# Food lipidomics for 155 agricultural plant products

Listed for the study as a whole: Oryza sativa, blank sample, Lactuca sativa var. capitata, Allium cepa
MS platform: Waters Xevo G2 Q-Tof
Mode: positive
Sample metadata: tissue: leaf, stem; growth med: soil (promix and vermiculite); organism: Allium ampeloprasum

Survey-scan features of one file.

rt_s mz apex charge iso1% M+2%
655 1045.779 2.7e2 - - -
655 893.530 8.0e2 - - -
655 894.551 6.0e2 - - -
656 980.915 1.3e3 - - -
656 129.103 3.8e2 - - -
656 1234.097 2.8e2 - - -
656 149.025 1.0e3 - - -
656 695.743 6.6e2 - - -
656 118.091 2.7e2 - - -
656 904.883 1.2e3 - - -
656 537.438 3.2e2 - - -
656 914.860 2.8e2 - - -
656 981.920 1.1e3 - - -
656 893.542 6.3e2 - - -
656 167.038 2.8e2 - - -
657 279.151 4.5e2 - - -
657 758.551 4.2e2 - - -
657 111.118 2.7e2 - - -
657 129.108 3.9e2 - - -
657 894.527 3.5e2 - - -
657 694.742 9.6e2 - - -
657 871.572 8.7e2 - - -
657 1021.934 2.9e2 - - -
658 149.022 8.5e2 - - -
658 872.561 4.6e2 - - -
658 156.117 3.0e2 - - -
658 982.918 3.9e2 - - -
658 712.473 2.9e2 - - -
659 147.933 1.1e3 - - -
659 392.287 6.1e2 - - -
659 904.904 4.4e2 - - -
659 691.516 3.7e2 - - -
659 720.762 3.0e2 - - -
659 188.961 8.5e2 - - -
659 536.447 3.9e2 - - -
659 720.744 2.9e2 1 37 -
660 170.128 9.4e2 - - -
660 894.561 3.0e2 - - -
660 190.959 8.9e2 - - -
660 157.133 3.5e2 - - -
660 279.160 3.2e2 - - -
660 338.339 5.1e2 - - -
661 894.540 4.2e2 - - -
661 537.439 3.3e2 - - -
661 1092.288 4.4e2 - - -
662 170.122 4.7e2 - - -
662 129.103 4.8e2 - - -
662 167.035 3.7e2 - - -
662 170.132 8.0e2 - - -
662 995.910 2.9e2 - - -
663 872.571 5.3e2 - - -
663 690.498 4.9e2 - - -
663 171.148 4.5e2 - - -
663 893.547 4.1e2 - - -
663 688.501 3.6e2 - - -
663 392.272 3.1e2 - - -
663 241.205 3.2e2 - - -
664 758.580 4.4e2 - - -
664 188.953 5.9e2 - - -
664 209.080 3.3e2 - - -
664 871.584 9.2e2 1 66 -
664 338.351 2.8e2 - - -
665 871.555 6.2e2 - - -
665 279.156 4.7e2 - - -
665 1036.972 2.8e2 - - -
666 188.958 7.2e2 - - -
666 392.294 4.6e2 - - -
666 758.562 4.1e2 - - -
666 782.579 3.4e2 - - -
666 714.489 4.8e2 - - -
666 207.155 3.9e2 - - -
666 1035.969 2.7e2 - - -
666 183.155 2.7e2 - - -
667 1092.273 3.3e2 - - -
667 190.954 7.1e2 - - -
667 758.543 4.0e2 - - -
668 714.505 4.5e2 - - -
668 872.561 4.5e2 - - -
668 688.491 3.7e2 - - -
668 338.338 3.5e2 - - -
668 691.527 3.4e2 - - -
668 872.622 3.2e2 - - -
668 894.537 3.4e2 - - -
668 1093.292 3.2e2 - - -
668 199.173 2.8e2 - - -
668 995.938 1.1e3 1 49 -
668 167.034 4.2e2 - - -
668 758.566 5.9e2 1 43 -
669 872.551 4.6e2 - - -
669 893.552 5.5e2 - - -
669 171.153 3.8e2 - - -
670 170.130 1.1e3 - - -
670 188.954 5.5e2 - - -
670 149.025 9.1e2 - - -
670 690.518 5.2e2 - - -
670 338.344 5.8e2 - - -
670 688.511 4.2e2 - - -
670 894.533 3.0e2 - - -
671 871.581 7.7e2 - - -
671 758.580 4.6e2 - - -
671 129.104 4.1e2 - - -
671 339.347 2.8e2 - - -
671 139.125 2.9e2 - - -
671 207.161 2.7e2 - - -
671 219.176 2.7e2 - - -
671 167.032 4.2e2 - - -
671 536.422 5.7e2 - - -
671 714.511 3.9e2 - - -
672 690.491 5.3e2 - - -
672 199.177 5.6e2 - - -
672 695.466 3.7e2 - - -
672 1093.799 3.5e2 - - -
672 130.053 3.5e2 - - -
672 183.108 3.3e2 - - -
672 111.094 2.9e2 - - -
673 688.493 3.3e2 - - -
673 690.526 2.8e2 - - -
673 893.534 5.3e2 - - -
673 139.121 2.9e2 - - -
673 537.448 5.4e2 - - -
674 782.541 2.8e2 - - -
674 279.158 5.2e2 - - -
674 872.576 4.2e2 - - -
674 758.564 4.0e2 1 34 -
674 892.878 1.0e3 - - -
674 1531.276 3.3e2 - - -
675 129.106 3.6e2 - - -
675 1534.242 3.0e2 - - -
675 871.557 6.7e2 - - -
675 338.350 3.6e2 - - -
675 207.155 3.5e2 - - -
676 893.547 4.5e2 1 66 -
676 714.519 3.2e2 - - -
676 1531.255 3.0e2 - - -
676 690.519 7.4e2 - - -
676 599.508 3.0e2 - - -
677 892.862 1.2e3 - - -
677 279.164 3.5e2 - - -
677 167.036 5.1e2 - - -
677 1532.223 3.1e2 - - -
677 782.550 2.8e2 - - -
678 689.490 3.1e2 - - -
678 111.091 5.0e2 - - -
678 147.924 5.0e2 - - -
678 918.911 3.0e2 - - -
679 171.145 4.2e2 - - -
679 782.572 2.8e2 - - -
679 872.580 4.9e2 - - -
679 943.922 4.1e2 - - -
680 167.038 3.2e2 - - -
680 894.536 4.6e2 - - -
680 893.546 4.5e2 - - -
680 719.450 3.1e2 - - -
680 167.033 4.4e2 - - -
680 129.108 3.4e2 - - -
680 1532.261 3.2e2 - - -
681 190.958 1.1e3 - - -
681 111.092 4.2e2 - - -
681 279.156 4.3e2 - - -
681 892.537 5.5e2 - - -
681 118.087 3.6e2 - - -
682 690.512 4.6e2 - - -
682 392.282 3.2e2 - - -
682 673.492 2.8e2 - - -
682 758.572 4.3e2 - - -
682 688.499 3.9e2 - - -
682 279.166 2.6e2 - - -
683 129.104 5.5e2 - - -
683 199.170 3.4e2 - - -
683 714.509 6.4e2 - - -
683 111.092 3.9e2 - - -
683 894.511 2.8e2 - - -
683 241.203 6.7e2 - - -
683 207.162 4.4e2 - - -
684 871.583 7.1e2 - - -
684 139.046 3.7e2 - - -
684 171.147 8.0e2 - - -
684 118.090 3.1e2 - - -
685 1195.113 2.7e2 - - -
685 714.499 5.0e2 - - -
685 697.479 3.6e2 - - -
685 338.338 2.6e2 - - -
685 279.161 4.2e2 - - -
685 199.168 2.8e2 - - -
686 147.932 1.1e3 - - -
686 712.500 3.1e2 - - -
686 167.032 3.7e2 - - -
686 536.425 2.9e2 - - -
686 169.135 7.6e2 - - -
686 536.440 5.2e2 - - -
686 893.530 4.6e2 - - -
686 716.485 3.1e2 - - -
687 871.572 8.6e2 1 74 -
687 171.153 3.1e2 - - -
687 167.036 3.6e2 - - -
687 690.504 5.8e2 - - -
687 688.481 4.8e2 - - -
688 871.547 7.7e2 - - -
688 209.079 3.0e2 - - -
689 199.172 6.4e2 - - -
